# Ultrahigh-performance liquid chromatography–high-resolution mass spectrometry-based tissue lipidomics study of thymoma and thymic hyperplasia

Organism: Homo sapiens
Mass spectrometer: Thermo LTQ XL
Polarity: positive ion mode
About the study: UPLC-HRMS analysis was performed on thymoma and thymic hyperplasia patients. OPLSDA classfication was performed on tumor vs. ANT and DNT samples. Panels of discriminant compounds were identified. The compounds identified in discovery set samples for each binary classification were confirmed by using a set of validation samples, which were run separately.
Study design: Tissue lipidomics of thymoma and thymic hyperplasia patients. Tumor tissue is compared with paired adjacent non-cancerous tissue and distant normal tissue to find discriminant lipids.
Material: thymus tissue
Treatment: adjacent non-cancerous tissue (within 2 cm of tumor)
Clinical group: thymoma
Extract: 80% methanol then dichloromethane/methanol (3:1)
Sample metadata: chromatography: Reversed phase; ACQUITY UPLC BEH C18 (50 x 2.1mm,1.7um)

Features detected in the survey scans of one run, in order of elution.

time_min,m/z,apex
6.21,519.457,1.5e3
6.21,312.929,1.2e3
6.21,315.422,1.1e3
6.21,398.324,1.1e3
6.23,196.754,5.2e3
6.23,344.226,2.6e3
6.23,217.191,1.3e3
6.23,196.675,1.2e3
6.23,325.064,1.1e3
6.25,198.630,1.6e3
6.25,569.568,1.2e3
6.25,352.231,1.2e3
6.25,190.813,1.1e3
6.27,686.553,4.4e3
6.27,114.054,2.9e3
6.27,154.072,1.5e3
6.27,270.206,1.4e3
6.27,155.117,1.3e3
6.27,414.319,1.3e3
6.27,118.088,1.3e3
6.27,686.196,1.1e3
6.29,634.621,2.4e3
6.29,618.239,1.6e3
6.29,375.365,1.5e3
6.29,490.917,1.1e3
6.31,215.163,1.7e3
6.31,700.232,1.3e3
6.31,260.185,1.3e3
6.33,310.987,1.5e3
6.33,242.175,1.3e3
6.33,185.128,1.3e3
6.33,626.212,1.3e3
6.33,214.143,1.2e3
6.35,142.086,3.3e3
6.35,794.531,2.2e3
6.35,101.107,1.8e3
6.35,635.625,1.4e3
6.35,490.422,1.3e3
6.35,188.164,1.2e3
6.36,196.751,5.1e3
6.36,102.132,1.4e3
6.36,171.991,1.1e3
6.36,246.170,1.1e3
6.38,518.454,3.7e3
6.38,137.107,1.9e3
6.38,153.102,1.8e3
6.38,116.126,1.7e3
6.38,281.117,1.4e3
6.38,198.646,1.1e3
6.40,523.598,3.7e3
6.40,614.595,3.5e3
6.40,214.252,1.9e3
6.40,145.097,1.6e3
6.40,835.238,1.2e3
6.40,275.117,1.1e3
6.40,305.302,1.1e3
6.40,178.158,1.1e3
6.40,302.232,1.1e3
6.42,275.277,3.9e3
6.42,146.081,2.4e3
6.42,966.041,1.8e3
6.42,124.075,1.7e3
6.42,452.921,1.4e3
6.42,270.206,1.2e3
6.42,151.086,1.1e3
6.44,273.493,3.8e3
6.44,592.371,1.2e3
6.44,342.299,1.2e3
6.46,198.641,2.0e3
6.46,288.216,1.3e3
6.46,512.413,1.1e3
6.46,489.396,1.1e3
6.48,630.590,1.5e3
6.48,283.282,1.4e3
6.48,155.117,1.3e3
6.48,340.924,1.2e3
6.50,196.748,4.0e3
6.50,157.097,1.3e3
6.50,174.149,1.1e3
6.50,350.325,1.1e3
6.52,159.112,2.0e3
6.54,429.355,1.9e3
6.54,208.133,1.5e3
6.54,198.627,1.4e3
6.54,159.149,1.3e3
6.56,659.625,2.9e3
6.56,615.599,1.8e3
6.56,177.102,1.5e3
6.56,126.110,1.5e3
6.56,241.513,1.4e3
6.56,196.832,1.2e3
6.56,355.038,1.1e3
6.56,134.002,1.1e3
6.58,391.272,1.2e3
6.58,183.112,1.2e3
6.58,254.160,1.1e3
6.58,286.201,1.1e3
6.58,352.232,1.1e3
6.58,678.476,1.1e3
6.58,191.049,1.1e3
